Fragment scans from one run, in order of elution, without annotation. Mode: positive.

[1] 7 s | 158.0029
78.9970  3%
97.0076  10%
106.9919  25%
111.9684  2%
114.9713  3%
125.0025  100%
129.9790  1%
148.0187  3%
152.9974  2%
158.0029  10%

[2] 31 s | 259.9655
173.0923  3%
202.0777  100%
203.0841  20%
236.9487  4%

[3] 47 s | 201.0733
95.0854  12%
123.0803  17%
151.0755  14%
155.9749  21%
156.9823  15%
159.1171  9%
177.9567  18%
183.1017  11%
184.0054  8%
201.0735  100%

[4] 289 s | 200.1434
114.9714  1%
140.1068  1%
144.1017  1%
158.9611  1%
168.1020  1%
171.1045  1%
172.0972  1%
200.1433  100%

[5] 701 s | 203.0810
109.0648  8%
130.8373  6%
133.1014  9%
160.9661  5%
161.0965  9%
161.1323  8%
170.1095  6%
203.0810  100%

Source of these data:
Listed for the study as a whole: Synechococcus, environmental samples
Instrument: Orbitrap Exploris 480
Preparation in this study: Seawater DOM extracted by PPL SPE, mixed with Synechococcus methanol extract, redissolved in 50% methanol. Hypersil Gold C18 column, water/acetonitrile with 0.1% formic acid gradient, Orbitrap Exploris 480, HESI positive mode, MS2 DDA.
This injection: method: Pos mode, MS2, Orbitrap Exploris 480, C18; material: DOM extract with medium algal extract (15 ug)
Title: DOM Interlab Ring Trial LCMS - Lab 26
Tags: LCMS, DOM, Algal, Interlab
